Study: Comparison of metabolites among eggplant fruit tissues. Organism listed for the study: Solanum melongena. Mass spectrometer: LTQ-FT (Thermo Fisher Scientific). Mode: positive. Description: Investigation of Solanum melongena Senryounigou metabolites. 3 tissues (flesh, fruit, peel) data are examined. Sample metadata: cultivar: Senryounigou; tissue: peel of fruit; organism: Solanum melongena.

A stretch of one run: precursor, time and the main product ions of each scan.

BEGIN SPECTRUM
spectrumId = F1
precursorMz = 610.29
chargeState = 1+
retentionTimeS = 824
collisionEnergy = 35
m/z (Th) | Relative intensity
195.07 | 16
236.25 | 8
365.21 | 13
368.28 | 10
397.27 | 91
398.28 | 26
436.29 | 10
448.26 | 100
449.38 | 18
577.29 | 25
END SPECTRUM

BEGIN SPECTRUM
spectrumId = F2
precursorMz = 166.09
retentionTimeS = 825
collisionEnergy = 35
m/z (Th) | Relative intensity
120.07 | 100
121.09 | 8
149.02 | 5
END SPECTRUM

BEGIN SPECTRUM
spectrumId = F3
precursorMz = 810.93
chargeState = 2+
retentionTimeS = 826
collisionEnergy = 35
m/z (Th) | Relative intensity
666.64 | 12
679.87 | 33
680.54 | 32
722.68 | 15
736.66 | 100
737.66 | 17
788.16 | 15
1065.47 | 9
1164.59 | 19
1221.63 | 9
END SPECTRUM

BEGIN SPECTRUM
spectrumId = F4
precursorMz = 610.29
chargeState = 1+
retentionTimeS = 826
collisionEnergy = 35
m/z (Th) | Relative intensity
195.12 | 17
365.22 | 14
368.28 | 10
397.33 | 98
398.31 | 24
436.15 | 14
448.24 | 100
449.27 | 25
577.29 | 22
578.43 | 7
END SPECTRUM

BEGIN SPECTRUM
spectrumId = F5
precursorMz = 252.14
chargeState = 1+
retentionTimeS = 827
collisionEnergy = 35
m/z (Th) | Relative intensity
89.15 | 20
114.06 | 6
163.12 | 14
192.12 | 7
234.14 | 100
235.10 | 14
END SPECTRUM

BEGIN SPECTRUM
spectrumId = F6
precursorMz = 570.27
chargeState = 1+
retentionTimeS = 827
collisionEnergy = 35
m/z (Th) | Relative intensity
234.15 | 5
251.28 | 100
483.00 | 4
541.45 | 31
END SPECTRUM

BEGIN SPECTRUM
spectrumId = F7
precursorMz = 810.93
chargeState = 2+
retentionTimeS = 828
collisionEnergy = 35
m/z (Th) | Relative intensity
665.83 | 12
680.07 | 62
681.03 | 13
722.59 | 15
736.65 | 100
737.54 | 26
787.94 | 13
788.67 | 10
1164.65 | 19
1165.59 | 11
END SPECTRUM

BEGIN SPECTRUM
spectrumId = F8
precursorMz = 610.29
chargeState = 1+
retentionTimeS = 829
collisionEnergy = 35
m/z (Th) | Relative intensity
195.10 | 14
236.22 | 8
365.23 | 12
368.28 | 9
397.30 | 100
398.29 | 24
436.14 | 13
448.23 | 99
449.29 | 27
577.35 | 23
END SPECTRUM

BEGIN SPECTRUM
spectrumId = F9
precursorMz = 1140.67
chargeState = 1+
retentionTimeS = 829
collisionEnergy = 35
m/z (Th) | Relative intensity
1053.53 | 4
1081.62 | 100
1082.66 | 72
1083.69 | 20
1084.52 | 6
1111.72 | 7
1121.61 | 32
1122.64 | 17
1123.75 | 9
END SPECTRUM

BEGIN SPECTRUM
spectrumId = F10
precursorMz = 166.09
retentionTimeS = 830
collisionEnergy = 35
m/z (Th) | Relative intensity
120.09 | 100
121.15 | 9
149.08 | 5
END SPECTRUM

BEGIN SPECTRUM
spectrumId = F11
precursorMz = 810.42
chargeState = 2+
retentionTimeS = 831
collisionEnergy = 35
m/z (Th) | Relative intensity
666.02 | 18
680.13 | 62
681.06 | 11
722.61 | 14
736.64 | 100
737.52 | 18
788.16 | 18
793.24 | 11
1164.60 | 17
1165.63 | 10
END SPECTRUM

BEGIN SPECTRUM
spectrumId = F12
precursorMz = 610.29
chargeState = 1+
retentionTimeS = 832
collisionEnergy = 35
m/z (Th) | Relative intensity
195.24 | 20
365.30 | 14
368.34 | 11
397.21 | 100
398.27 | 25
436.18 | 15
448.26 | 94
449.38 | 23
577.39 | 28
578.42 | 10
END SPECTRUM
